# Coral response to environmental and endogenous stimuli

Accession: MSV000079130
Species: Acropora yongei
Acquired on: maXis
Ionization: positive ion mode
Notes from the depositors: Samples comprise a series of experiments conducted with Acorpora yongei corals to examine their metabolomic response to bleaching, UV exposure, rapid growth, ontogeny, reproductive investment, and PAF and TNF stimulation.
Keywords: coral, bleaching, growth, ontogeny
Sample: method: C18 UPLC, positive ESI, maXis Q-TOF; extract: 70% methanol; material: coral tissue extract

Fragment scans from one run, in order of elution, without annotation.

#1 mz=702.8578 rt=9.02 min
n,m/z,Abund
1,226.9538,100
2,362.9298,33
3,443.3831,22
4,158.9643,20
5,430.9109,20
6,317.2108,19
7,431.9173,19
8,510.8920,18
9,439.2399,18
10,184.0683,18
11,522.2770,17
12,294.9341,17
13,496.8027,16
14,528.9156,16

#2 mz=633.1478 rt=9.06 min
n,m/z,Abund
1,226.9525,100
2,158.9637,67
3,633.1542,39
4,430.9132,19
5,598.3915,17
6,359.8492,17
7,305.1697,17
8,106.9505,16
9,294.9383,15
10,137.0576,15
11,207.2131,13
12,343.2895,13
13,457.8398,12
14,237.1457,12

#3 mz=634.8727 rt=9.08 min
n,m/z,Abund
1,226.9498,100
2,158.9633,63
3,633.1381,32
4,362.9206,29
5,264.2701,17
6,633.2395,16
7,277.1345,15
8,401.0866,15
9,632.9440,15
10,384.7984,15
11,633.2044,15
12,134.9939,14
13,288.9057,14
14,336.8773,14

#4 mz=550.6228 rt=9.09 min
n,m/z,Abund
1,550.6306,100
2,269.8903,20
3,478.3289,19
4,360.8875,15
5,111.0749,15
6,238.9908,15
7,119.9545,15
8,301.2049,15
9,305.1936,14
10,202.9945,12
11,509.2331,12
12,315.2358,11
13,470.5047,11
14,547.5168,11

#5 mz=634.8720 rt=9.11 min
n,m/z,Abund
1,226.9494,100
2,158.9628,32
3,362.9406,16
4,411.1931,15
5,631.5572,15
6,421.2215,15
7,450.8181,14
8,479.2865,14
9,597.3825,13
10,409.3106,12
11,277.1706,12
12,465.1751,12
13,544.4935,12
14,329.2534,11

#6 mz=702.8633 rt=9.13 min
n,m/z,Abund
1,226.9505,100
2,362.9275,45
3,294.9415,27
4,422.9311,17
5,158.9677,17
6,638.8912,15
7,472.9037,14
8,665.4197,14
9,655.5739,14
10,227.9470,13
11,245.0809,13
12,417.3831,13
13,435.1797,13
14,498.8094,12

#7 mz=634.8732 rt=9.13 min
n,m/z,Abund
1,226.9500,100
2,603.3470,19
3,633.1525,18
4,158.9643,17
5,305.1936,16
6,632.4177,16
7,632.9441,16
8,477.2414,15
9,216.9503,14
10,392.7997,14
11,279.1558,14
12,294.9403,14
13,362.9323,13
14,573.8005,13

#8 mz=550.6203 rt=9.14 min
n,m/z,Abund
1,550.6248,100
2,359.2071,23
3,161.0210,22
4,229.2198,21
5,498.2229,21
6,197.0864,21
7,489.2944,20
8,158.9719,20
9,240.9114,19
10,173.1302,18
11,277.2206,18
12,269.2401,17
13,137.1390,17
14,312.8763,17

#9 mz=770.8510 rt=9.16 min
n,m/z,Abund
1,226.9502,100
2,362.9252,37
3,685.3578,20
4,414.2625,19
5,430.9147,19
6,294.9367,18
7,638.8563,18
8,616.8012,17
9,184.0845,14
10,227.9591,14
11,548.4116,14
12,581.4346,14
13,451.8716,13
14,277.1876,12

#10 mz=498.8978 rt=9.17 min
n,m/z,Abund
1,158.9619,100
2,226.9500,94
3,481.2844,29
4,253.1217,28
5,159.9649,20
6,439.2895,20
7,123.0431,20
8,135.0378,20
9,181.0832,20
10,497.1882,18
11,194.9797,18
12,345.2015,17
13,135.0540,17
14,143.1107,17

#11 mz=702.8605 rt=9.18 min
n,m/z,Abund
1,226.9524,100
2,158.9718,17
3,296.9898,14
4,571.4000,13
5,633.5047,12
6,135.0031,12
7,542.4895,12
8,367.1869,12
9,557.7295,11
10,305.1969,11
11,363.2808,11
12,635.7457,10
13,364.9327,10
14,633.4145,10

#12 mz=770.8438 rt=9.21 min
n,m/z,Abund
1,362.9219,100
2,226.9525,71
3,430.9152,61
4,227.9605,30
5,294.9414,29
6,498.9074,29
7,591.1976,24
8,423.1686,21
9,414.8622,19
10,434.3567,18
11,158.9613,17
12,432.9559,16
13,572.8238,16
14,317.0547,15

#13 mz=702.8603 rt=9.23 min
n,m/z,Abund
1,226.9523,100
2,294.9392,30
3,362.9252,29
4,430.9234,14
5,361.3335,11
6,137.0949,11
7,178.1204,10
8,408.8970,10
9,227.9541,9
10,366.2005,9
11,226.9868,8
12,333.1877,8
13,479.0873,8
14,393.2853,8

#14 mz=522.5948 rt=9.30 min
n,m/z,Abund
1,522.5945,100
2,231.1097,14
3,252.8854,14
4,276.1115,12
5,520.2863,12
6,158.9643,11
7,107.9653,10
8,202.9008,10
9,366.8970,10
10,184.8871,10
11,335.1735,10
12,385.1770,9
13,219.1926,9
14,505.2168,8

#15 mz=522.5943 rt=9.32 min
n,m/z,Abund
1,522.5933,100
2,270.3087,13
3,298.9225,9
4,279.2520,8
5,137.0992,8
6,319.1877,7
7,195.0630,7
8,135.0031,6
9,226.9563,5
10,413.2621,5
11,455.3424,5
12,520.3769,5
13,157.1528,5
14,344.8243,5

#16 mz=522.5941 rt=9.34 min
n,m/z,Abund
1,522.5977,100
2,175.1287,10
3,357.1394,9
4,314.1026,8
5,357.2368,8
6,210.9538,8
7,252.8717,8
8,514.1447,7
9,520.4364,7
10,375.2508,7
11,176.9984,6
12,301.1532,6
13,347.2496,6
14,334.2016,5

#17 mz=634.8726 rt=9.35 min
n,m/z,Abund
1,226.9495,100
2,158.9639,16
3,307.1960,12
4,422.9106,11
5,362.9342,10
6,294.9352,10
7,401.1784,10
8,288.9193,10
9,285.9265,8
10,277.1411,8
11,526.8167,8
12,565.1191,8
13,515.3774,8
14,252.8778,7

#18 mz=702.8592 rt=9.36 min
n,m/z,Abund
1,226.9512,100
2,158.9663,15
3,362.9206,10
4,506.3501,8
5,265.1156,8
6,430.9168,7
7,232.8986,7
8,259.9305,7
9,277.1746,6
10,700.6142,6
11,233.0809,6
12,227.9594,5
13,143.1133,5
14,654.8615,5

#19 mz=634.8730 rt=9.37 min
n,m/z,Abund
1,226.9518,100
2,158.9622,19
3,295.0647,13
4,169.0435,12
5,185.0472,12
6,505.8800,12
7,294.9354,11
8,242.2821,11
9,571.5295,11
10,343.1235,10
11,362.9269,10
12,447.3776,10
13,193.0866,10
14,413.2791,10

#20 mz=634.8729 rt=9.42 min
n,m/z,Abund
1,226.9514,100
2,158.9648,27
3,163.0221,16
4,393.1820,16
5,263.1678,16
6,310.9253,16
7,160.9678,15
8,633.3038,15
9,227.8716,15
10,276.9354,14
11,294.9362,14
12,500.3969,13
13,393.3087,12
14,447.3218,12

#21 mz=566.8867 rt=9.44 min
n,m/z,Abund
1,226.9517,100
2,158.9636,40
3,434.8755,10
4,306.9242,10
5,140.9572,9
6,224.9374,9
7,294.9483,9
8,108.0151,8
9,238.1088,8
10,337.0237,8
11,207.0869,7
12,565.3418,7
13,342.8727,7
14,302.8342,6

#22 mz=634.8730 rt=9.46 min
n,m/z,Abund
1,226.9525,100
2,362.9309,19
3,158.9634,12
4,192.0014,10
5,263.1330,9
6,380.2217,8
7,519.2892,8
8,349.1924,8
9,475.4310,7
10,270.1491,7
11,123.0412,7
12,226.8770,7
13,450.1562,7
14,423.2961,7

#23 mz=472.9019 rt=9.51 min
n,m/z,Abund
1,200.9535,100
2,134.9963,35
3,294.9517,34
4,303.2014,31
5,373.1644,29
6,469.3747,27
7,471.3344,26
8,470.3885,24
9,274.8929,23
10,266.9852,19
11,344.2333,18
12,471.3774,17
13,323.1435,17
14,341.2347,16

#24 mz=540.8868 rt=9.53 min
n,m/z,Abund
1,200.9534,100
2,537.6124,24
3,347.1788,21
4,378.9106,19
5,226.9507,18
6,439.2352,18
7,398.8853,18
8,536.5585,18
9,279.1756,17
10,473.2843,16
11,139.0168,15
12,252.8810,15
13,503.2683,15
14,134.9998,14

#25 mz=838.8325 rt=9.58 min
n,m/z,Abund
1,430.9111,100
2,226.9526,93
3,362.9294,39
4,498.9074,38
5,431.9020,28
6,158.9614,24
7,568.8672,24
8,592.2138,23
9,567.2640,20
10,565.5021,19
11,577.4482,19
12,597.2030,18
13,243.9418,18
14,362.0263,18

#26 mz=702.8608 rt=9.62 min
n,m/z,Abund
1,226.9516,100
2,362.9237,27
3,294.9431,17
4,430.9184,12
5,331.2136,11
6,149.0201,10
7,150.1275,8
8,504.8676,8
9,531.4029,7
10,570.8812,7
11,158.9606,7
12,433.0132,7
13,476.8888,7
14,292.9278,6

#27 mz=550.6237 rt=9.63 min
n,m/z,Abund
1,226.9502,100
2,121.0642,55
3,184.9520,50
4,322.1956,47
5,158.9646,46
6,441.2943,45
7,349.2435,44
8,481.5504,42
9,264.2698,41
10,123.0364,40
11,192.9147,40
12,548.4945,40
13,271.1306,39
14,335.2170,39

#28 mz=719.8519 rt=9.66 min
n,m/z,Abund
1,226.9515,100
2,362.9288,47
3,200.9533,45
4,310.9273,42
5,336.9224,39
6,409.1498,29
7,242.9196,28
8,243.9443,27
9,263.2067,27
10,227.9589,23
11,446.8929,22
12,328.8998,22
13,717.5766,21
14,101.0588,21

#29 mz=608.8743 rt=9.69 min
n,m/z,Abund
1,200.9520,100
2,226.9498,30
3,158.9638,25
4,336.9293,20
5,325.1212,16
6,163.0325,14
7,447.9161,13
8,545.4373,13
9,270.0146,12
10,207.1383,12
11,219.0926,12
12,460.4234,12
13,103.0129,12
14,184.8900,11

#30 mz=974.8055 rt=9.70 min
n,m/z,Abund
1,226.9499,100
2,498.9083,44
3,362.9252,37
4,566.8911,36
5,430.9151,34
6,634.8831,20
7,498.8596,19
8,760.8109,19
9,158.9680,18
10,458.8021,18
11,90.9818,17
12,568.9103,17
13,723.0359,17
14,381.3241,17

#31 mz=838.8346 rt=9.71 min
n,m/z,Abund
1,430.9153,100
2,362.9326,97
3,226.9522,75
4,498.9008,50
5,294.9412,38
6,135.0008,35
7,431.9088,34
8,566.8913,33
9,227.9580,24
10,517.2493,22
11,634.8655,22
12,198.0822,20
13,488.8716,19
14,560.8594,19

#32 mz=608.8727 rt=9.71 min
n,m/z,Abund
1,200.9534,100
2,226.9525,22
3,129.9841,12
4,318.9390,12
5,493.3040,11
6,606.4415,11
7,342.8539,10
8,486.2964,10
9,150.1325,10
10,289.1762,10
11,336.9337,10
12,135.0064,9
13,202.9534,9
14,464.3216,9

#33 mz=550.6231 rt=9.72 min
n,m/z,Abund
1,226.9508,100
2,158.9667,70
3,164.9387,70
4,203.0993,63
5,243.9418,60
6,122.0693,59
7,332.9365,59
8,369.2261,59
9,526.3140,59
10,216.9253,58
11,297.1292,58
12,497.3302,57
13,529.3225,57
14,200.9480,55

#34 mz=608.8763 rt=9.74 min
n,m/z,Abund
1,336.9307,100
2,200.9526,60
3,404.9186,29
4,598.9548,23
5,268.9590,21
6,362.9334,20
7,270.9793,17
8,591.6130,17
9,363.9371,16
10,323.0321,16
11,472.9106,16
12,313.1788,15
13,227.9498,14
14,268.9362,14

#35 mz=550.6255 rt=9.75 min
n,m/z,Abund
1,550.6298,100
2,201.9663,27
3,216.9237,21
4,162.9485,21
5,297.1324,21
6,279.1123,20
7,285.0452,20
8,158.9646,19
9,377.2964,19
10,413.2603,19
11,519.3967,18
12,547.3300,18
13,262.9225,17
14,299.9315,17

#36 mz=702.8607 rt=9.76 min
n,m/z,Abund
1,226.9521,100
2,362.9265,41
3,294.9400,25
4,363.9279,18
5,588.8286,13
6,353.9270,10
7,529.4371,10
8,360.9253,10
9,153.0977,9
10,430.9150,9
11,381.3015,9
12,245.9758,9
13,639.3489,9
14,377.3083,8

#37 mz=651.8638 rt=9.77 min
n,m/z,Abund
1,226.9513,100
2,158.9613,43
3,336.9325,33
4,270.9781,33
5,243.9491,29
6,175.9540,22
7,213.9502,22
8,379.9183,20
9,310.9958,19
10,420.8899,19
11,467.3801,18
12,235.1360,17
13,362.9319,17
14,279.1624,17

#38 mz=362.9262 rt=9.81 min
n,m/z,Abund
1,158.9658,100
2,183.1083,36
3,240.0597,33
4,90.9772,32
5,226.9623,30
6,179.1443,29
7,221.1152,27
8,307.0916,25
9,303.2083,25
10,241.1649,23
11,247.2324,23
12,159.9622,21
13,361.2735,20
14,262.1297,18

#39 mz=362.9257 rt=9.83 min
n,m/z,Abund
1,158.9678,100
2,226.9549,75
3,230.0647,48
4,150.1243,46
5,361.3801,45
6,361.2401,44
7,227.0710,43
8,90.9763,37
9,232.0523,36
10,181.0543,33
11,186.1237,32
12,268.1805,32
13,137.0554,30
14,361.1834,27

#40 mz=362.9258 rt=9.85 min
n,m/z,Abund
1,158.9649,100
2,226.9552,50
3,125.1094,21
4,141.0117,20
5,315.1974,19
6,90.9777,16
7,113.1020,15
8,282.8660,13
9,361.1867,11
10,164.9594,10
11,268.3008,8
12,158.0125,7
13,205.1611,6

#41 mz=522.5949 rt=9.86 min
n,m/z,Abund
1,522.5963,100
2,385.1843,14
3,385.2831,9
4,200.9597,7
5,216.9276,7
6,317.9026,7
7,406.2573,7
8,252.8728,7
9,230.9256,7
10,353.1791,7
11,361.3116,7
12,241.1527,6
13,386.1704,6
14,433.3332,6

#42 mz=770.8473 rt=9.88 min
n,m/z,Abund
1,226.9525,100
2,362.9263,58
3,158.9641,28
4,430.9183,25
5,498.9099,19
6,107.9655,17
7,195.1050,16
8,292.9590,15
9,302.2146,14
10,325.0604,14
11,360.9105,14
12,200.9497,14
13,420.7812,14
14,227.9592,13

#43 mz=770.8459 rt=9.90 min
n,m/z,Abund
1,362.9278,100
2,226.9523,86
3,430.9139,36
4,294.9417,34
5,498.8912,22
6,227.9589,21
7,174.9430,18
8,431.9162,15
9,404.9262,14
10,592.7955,12
11,301.2188,12
12,472.8821,12
13,561.2181,12
14,158.9635,12

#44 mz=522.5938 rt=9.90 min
n,m/z,Abund
1,522.5964,100
2,138.0658,9
3,344.8543,9
4,437.2275,8
5,252.8749,8
6,319.1988,8
7,200.9581,8
8,520.4319,8
9,140.1479,7
10,270.3163,7
11,456.3286,7
12,134.9986,7
13,192.9399,7
14,226.9506,7

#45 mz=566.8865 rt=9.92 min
n,m/z,Abund
1,226.9516,100
2,158.9630,63
3,298.9088,13
4,295.0983,11
5,184.8898,8
6,496.8242,8
7,239.9762,8
8,499.2670,7
9,398.2734,7
10,297.0673,7
11,402.8180,7
12,187.1373,7
13,236.9766,7
14,365.0162,7

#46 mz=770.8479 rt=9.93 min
n,m/z,Abund
1,226.9509,100
2,362.9280,42
3,294.9332,20
4,430.9160,19
5,216.9179,13
6,520.7901,12
7,381.3198,11
8,135.0100,11
9,493.4276,10
10,363.9220,10
11,419.9604,10
12,420.8786,9
13,441.2879,9
14,564.0073,9

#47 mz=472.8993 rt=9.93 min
n,m/z,Abund
1,200.9523,100
2,135.0035,22
3,343.1412,17
4,471.3326,17
5,270.9814,15
6,197.0778,14
7,252.8765,14
8,281.1743,14
9,268.9493,13
10,336.9209,13
11,427.2925,13
12,363.1972,12
13,226.9602,11
14,385.3019,11

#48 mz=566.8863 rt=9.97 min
n,m/z,Abund
1,226.9516,100
2,158.9646,41
3,294.9366,11
4,560.7695,6
5,358.6524,6
6,123.0475,6
7,371.2631,6
8,564.6123,5
9,352.8792,5
10,107.9674,5
11,228.9574,5
12,409.2220,5
13,160.9931,5
14,504.3044,5

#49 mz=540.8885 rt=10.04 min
n,m/z,Abund
1,200.9533,100
2,226.9527,21
3,129.9887,19
4,237.0383,18
5,391.1571,18
6,198.9545,16
7,158.9632,16
8,539.3105,15
9,497.2776,15
10,135.0027,14
11,237.1884,14
12,270.9709,13
13,313.1548,12
14,414.2141,11

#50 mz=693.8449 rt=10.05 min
n,m/z,Abund
1,226.9524,100
2,352.8915,31
3,200.9520,25
4,690.5521,22
5,284.9059,21
6,158.9678,18
7,311.2965,18
8,509.2606,18
9,425.1281,18
10,217.9484,17
11,608.7369,17
12,618.7207,17
13,479.2221,17
14,413.2507,17

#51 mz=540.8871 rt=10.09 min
n,m/z,Abund
1,200.9513,100
2,226.9489,46
3,158.9647,42
4,135.0030,29
5,202.9835,16
6,262.8910,16
7,270.9872,16
8,181.1318,15
9,507.8204,15
10,130.9961,14
11,132.9830,14
12,381.2975,14
13,477.3032,14
14,129.9881,14

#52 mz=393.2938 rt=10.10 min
n,m/z,Abund
1,323.2656,100
2,137.0647,87
3,150.1353,85
4,281.1683,82
5,393.2943,79
6,134.0962,75
7,322.2394,73
8,291.2281,72
9,275.1672,69
10,184.9850,66
11,391.1828,64
12,123.9413,60
13,333.2932,58
14,324.2575,28

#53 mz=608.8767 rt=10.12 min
n,m/z,Abund
1,200.9541,100
2,336.9237,24
3,226.9660,15
4,383.3133,15
5,477.3382,15
6,337.9233,13
7,181.0864,13
8,404.9369,13
9,606.4173,12
10,129.9890,12
11,329.2256,12
12,202.9530,12
13,524.8372,12
14,158.9673,11

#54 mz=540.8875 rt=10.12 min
n,m/z,Abund
1,200.9532,100
2,537.6125,31
3,135.0045,22
4,158.9647,21
5,362.9480,16
6,378.9075,16
7,265.9645,16
8,368.1762,15
9,492.7971,15
10,226.9514,14
11,129.9913,14
12,339.1650,14
13,132.9808,13
14,409.1993,13

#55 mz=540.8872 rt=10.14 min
n,m/z,Abund
1,200.9531,100
2,226.9551,43
3,135.0053,24
4,537.6063,19
5,136.0090,18
6,158.9648,17
7,130.9939,17
8,270.9918,16
9,129.9913,15
10,539.3624,15
11,252.9799,15
12,289.2211,15
13,226.8821,14
14,230.9289,14

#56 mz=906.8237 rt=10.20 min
n,m/z,Abund
1,430.9139,100
2,226.9515,83
3,362.9261,36
4,498.9014,34
5,566.8939,33
6,635.8851,26
7,363.9329,22
8,568.8852,20
9,454.8875,19
10,225.1069,19
11,294.9416,19
12,570.7950,18
13,499.8801,18
14,702.8569,18

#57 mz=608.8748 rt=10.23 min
n,m/z,Abund
1,200.9514,100
2,336.9294,96
3,270.9767,56
4,472.8882,32
5,226.9557,32
6,265.9571,20
7,404.9165,18
8,606.4890,18
9,406.9435,17
10,606.3959,17
11,158.9653,16
12,606.6507,16
13,153.0484,15
14,411.2376,15

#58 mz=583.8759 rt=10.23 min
n,m/z,Abund
1,226.9522,100
2,356.8720,19
3,243.9417,18
4,339.1419,18
5,582.3699,17
6,200.9552,17
7,264.9660,16
8,107.9591,15
9,329.2499,15
10,413.2419,15
11,158.9700,15
12,387.3359,14
13,399.1397,14
14,252.8652,14

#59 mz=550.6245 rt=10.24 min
n,m/z,Abund
1,550.6231,100
2,530.8481,18
3,547.8517,18
4,421.2257,17
5,173.0751,14
6,158.9737,14
7,334.2668,14
8,242.9357,13
9,271.8914,12
10,418.8437,12
11,251.0929,12
12,548.3362,12
13,275.8899,12
14,298.9191,11

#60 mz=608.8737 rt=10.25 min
n,m/z,Abund
1,200.9523,100
2,226.9530,26
3,212.2044,13
4,107.9696,13
5,201.9610,12
6,205.9086,11
7,320.8570,11
8,270.9811,11
9,606.4163,10
10,552.5533,10
11,265.9521,10
12,228.9608,9
13,362.9209,9
14,158.9670,9

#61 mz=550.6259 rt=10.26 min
n,m/z,Abund
1,550.6284,100
2,520.3186,15
3,261.1478,15
4,150.1254,14
5,301.2155,13
6,243.9514,13
7,216.9176,11
8,127.1119,11
9,183.0625,11
10,398.8699,11
11,366.9025,10
12,393.2261,10
13,178.0937,10
14,175.1288,9

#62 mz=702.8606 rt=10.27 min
n,m/z,Abund
1,226.9531,100
2,362.9284,27
3,430.9178,18
4,227.9517,12
5,158.9627,9
6,294.9464,9
7,542.7914,9
8,150.1278,9
9,269.0606,7
10,336.9177,7
11,193.0809,7
12,406.9673,7
13,668.7766,7
14,634.8435,7

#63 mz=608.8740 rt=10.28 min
n,m/z,Abund
1,336.9275,100
2,404.9263,40
3,226.9525,36
4,270.9789,36
5,200.9538,31
6,158.9620,26
7,294.9326,22
8,135.0033,18
9,472.3372,18
10,265.9561,17
11,267.9714,17
12,606.9065,16
13,280.9044,16
14,255.2383,15

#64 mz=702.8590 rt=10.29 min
n,m/z,Abund
1,226.9528,100
2,362.9250,48
3,158.9621,18
4,294.9388,18
5,227.9627,17
6,430.9139,10
7,270.9770,9
8,265.9585,9
9,431.9226,8
10,700.5731,8
11,125.0225,8
12,546.4510,7
13,700.4766,7
14,384.8571,7

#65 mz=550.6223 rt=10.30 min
n,m/z,Abund
1,550.6268,100
2,313.1837,39
3,155.1088,19
4,302.1556,18
5,263.1359,16
6,298.8987,15
7,492.2883,14
8,276.1547,14
9,326.3425,13
10,226.9538,12
11,424.8529,12
12,548.3846,12
13,265.9520,12
14,547.4052,12

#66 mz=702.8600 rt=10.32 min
n,m/z,Abund
1,226.9524,100
2,158.9643,24
3,362.9230,17
4,430.9091,12
5,294.9375,11
6,459.3816,7
7,641.5243,7
8,198.9614,6
9,531.4352,6
10,216.9238,6
11,498.9168,6
12,256.9673,5
13,371.2096,5
14,278.9628,5

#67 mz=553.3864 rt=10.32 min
n,m/z,Abund
1,313.1803,100
2,550.6229,64
3,553.3868,53
4,551.6383,49
5,314.1820,31
6,226.9454,20
7,200.9529,18
8,303.2321,17
9,281.1276,16
10,319.2162,15
11,315.1775,15
12,205.0866,15
13,265.9777,14
14,216.9207,14

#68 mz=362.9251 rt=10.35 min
n,m/z,Abund
1,158.9650,100
2,90.9756,62
3,226.9504,54
4,232.0608,38
5,231.0651,36
6,159.9593,34
7,240.0548,34
8,158.9870,32
9,150.1277,32
10,268.2971,32
11,361.1447,31
12,149.0300,25
13,307.1681,23
14,345.1647,21

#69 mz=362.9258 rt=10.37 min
n,m/z,Abund
1,158.9645,100
2,240.0628,30
3,158.0174,29
4,361.2315,29
5,230.0673,26
6,141.0919,24
7,226.9507,23
8,228.0402,23
9,227.0315,23
10,323.1327,22
11,287.2574,21
12,231.0615,21
13,269.3087,20
14,90.9780,19

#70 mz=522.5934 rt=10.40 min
n,m/z,Abund
1,522.5969,100
2,184.8926,21
3,177.1705,12
4,317.1964,12
5,385.1810,11
6,158.9869,10
7,193.0808,10
8,294.9378,10
9,442.2144,10
10,187.9386,9
11,275.2062,9
12,150.1277,9
13,226.9534,8
14,236.0983,8

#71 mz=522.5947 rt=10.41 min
n,m/z,Abund
1,522.5951,100
2,184.8922,9
3,489.3117,8
4,158.9643,8
5,181.0564,8
6,212.1114,8
7,232.1759,8
8,378.2791,8
9,270.3157,7
10,353.2608,7
11,119.0081,6
12,243.9449,6
13,462.3253,6
14,333.1689,6

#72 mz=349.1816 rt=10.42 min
n,m/z,Abund
1,349.1828,100
2,285.0789,19
3,337.1402,15
4,333.1362,14
5,347.1714,8

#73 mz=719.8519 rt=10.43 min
n,m/z,Abund
1,226.9504,100
2,244.9717,37
3,446.8003,33
4,158.9686,29
5,200.9539,28
6,717.5552,26
7,430.9066,26
8,242.9192,24
9,243.9456,24
10,310.9079,18
11,294.9316,17
12,309.8981,17
13,378.9128,17
14,554.2615,17

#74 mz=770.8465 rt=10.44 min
n,m/z,Abund
1,226.9521,100
2,362.9243,53
3,430.9140,37
4,294.9366,22
5,227.9558,15
6,363.9333,11
7,320.8574,10
8,226.9825,9
9,447.9072,9
10,176.9373,9
11,216.9149,8
12,276.9421,8
13,543.4863,8
14,459.3388,8

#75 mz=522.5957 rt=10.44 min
n,m/z,Abund
1,522.5989,100
2,520.6129,8
3,277.1740,8
4,184.8952,7
5,385.1746,7
6,320.8788,7
7,201.9578,6
8,230.9251,6
9,257.1428,6
10,438.1263,6
11,305.1898,6
12,456.2304,6
13,250.8847,6
14,520.5811,6

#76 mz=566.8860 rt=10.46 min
n,m/z,Abund
1,226.9521,100
2,158.9657,56
3,564.6319,7
4,564.3292,7
5,227.9620,7
6,183.1082,6
7,417.2774,6
8,226.9985,6
9,265.9585,6
10,518.9120,6
11,401.1983,6
12,159.9667,6
13,216.9181,6
14,228.9547,6

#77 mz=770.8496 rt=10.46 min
n,m/z,Abund
1,226.9524,100
2,362.9328,78
3,430.9160,39
4,294.9394,34
5,158.9625,16
6,702.4741,13
7,227.9608,12
8,363.9395,12
9,499.9124,11
10,430.9869,11
11,201.9608,11
12,404.9141,11
13,200.9637,10
14,307.9500,10

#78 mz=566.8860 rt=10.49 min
n,m/z,Abund
1,226.9511,100
2,158.9649,50
3,294.9409,11
4,227.9552,8
5,259.0932,8
6,252.8778,7
7,407.8384,6
8,362.9177,6
9,159.9645,6
10,227.0313,6
11,192.0781,6
12,162.9993,5
13,228.9665,5
14,327.3306,5

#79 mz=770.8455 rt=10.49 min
n,m/z,Abund
1,226.9526,100
2,362.9275,67
3,294.9407,31
4,430.9188,22
5,158.9625,12
6,270.9930,10
7,200.9607,9
8,201.0877,9
9,394.8927,8
10,763.8542,8
11,236.1348,8
12,295.9453,8
13,347.2900,8
14,586.3245,8

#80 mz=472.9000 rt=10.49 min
n,m/z,Abund
1,200.9534,100
2,135.0077,36
3,270.9782,34
4,260.8902,18
5,471.2400,17
6,339.1529,16
7,384.2283,15
8,441.7580,15
9,336.9247,15
10,181.0724,14
11,287.1559,14
12,123.0409,14
13,184.8790,14
14,226.9532,14

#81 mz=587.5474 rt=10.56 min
n,m/z,Abund
1,587.5479,100
2,226.9486,35
3,585.5672,33
4,200.9487,21
5,458.8511,20
6,245.1141,19
7,179.9648,19
8,345.2260,19
9,366.1983,18
10,356.1230,18
11,373.3316,17
12,216.9293,17
13,265.9641,17
14,395.0257,17

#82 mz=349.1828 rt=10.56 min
n,m/z,Abund
1,349.1813,100
2,112.9575,23
3,237.1596,22
4,178.1246,15
5,230.0541,15
6,120.0891,14
7,242.0577,11
8,309.1896,7

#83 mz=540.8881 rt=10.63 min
n,m/z,Abund
1,200.9520,100
2,226.9519,21
3,135.0035,19
4,201.2447,12
5,209.0757,11
6,539.3319,11
7,538.3618,11
8,150.0860,11
9,221.1117,10
10,216.9294,10
11,538.6434,10
12,192.9201,9
13,310.1324,9
14,270.9828,9

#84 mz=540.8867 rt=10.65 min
n,m/z,Abund
1,200.9543,100
2,135.0045,33
3,158.9629,17
4,539.3649,14
5,132.9850,13
6,129.9841,13
7,269.8606,12
8,197.9784,12
9,300.9836,12
10,297.1427,12
11,147.9990,11
12,203.0000,11
13,261.9360,11
14,292.9994,11

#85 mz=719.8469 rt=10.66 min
n,m/z,Abund
1,226.9544,100
2,158.9668,43
3,362.9323,32
4,379.9115,25
5,378.9082,23
6,310.9285,20
7,200.9561,20
8,200.9400,19
9,464.8919,19
10,446.8939,17
11,181.0831,17
12,465.2181,17
13,242.9194,17
14,296.7586,17

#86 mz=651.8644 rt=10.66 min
n,m/z,Abund
1,226.9515,100
2,243.9423,32
3,311.9424,22
4,401.1341,19
5,583.8596,19
6,174.9363,18
7,135.0100,17
8,383.1601,17
9,216.9208,16
10,310.9359,16
11,158.9652,16
12,649.4505,16
13,404.9056,15
14,176.0832,15

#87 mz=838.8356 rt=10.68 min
n,m/z,Abund
1,362.9289,100
2,226.9520,91
3,430.9176,71
4,158.9615,34
5,498.9036,34
6,431.9201,29
7,566.9037,28
8,294.9431,21
9,608.8598,19
10,200.9611,16
11,241.1496,15
12,216.9301,15
13,514.8766,14
14,772.4772,12

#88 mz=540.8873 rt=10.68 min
n,m/z,Abund
1,200.9547,100
2,158.9648,25
3,201.9611,15
4,242.9424,14
5,537.5846,14
6,249.1043,14
7,135.0060,13
8,538.5806,12
9,129.9888,12
10,344.2525,12
11,310.9401,11
12,270.9852,11
13,235.1345,10
14,267.9944,10

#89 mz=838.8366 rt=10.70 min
n,m/z,Abund
1,430.9154,100
2,226.9538,53
3,362.9277,50
4,498.9073,29
5,158.9665,19
6,294.9413,15
7,566.8951,11
8,417.2575,11
9,709.1473,10
10,227.9622,10
11,647.3557,9
12,363.9340,8
13,296.9341,8
14,281.9328,8

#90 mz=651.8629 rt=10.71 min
n,m/z,Abund
1,226.9549,100
2,158.9650,26
3,243.9386,25
4,242.9226,20
5,624.8147,20
6,179.1817,20
7,265.9542,16
8,379.9211,15
9,312.9788,15
10,400.3182,15
11,472.9047,15
12,629.0903,15
13,531.1655,14
14,619.0871,14

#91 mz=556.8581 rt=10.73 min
n,m/z,Abund
1,226.9502,100
2,158.9609,52
3,216.9272,52
4,200.9473,30
5,218.9206,26
6,242.9235,23
7,139.0758,22
8,157.0931,21
9,124.0874,20
10,554.4589,19
11,553.8030,18
12,305.9869,18
13,202.9690,17
14,299.9284,17
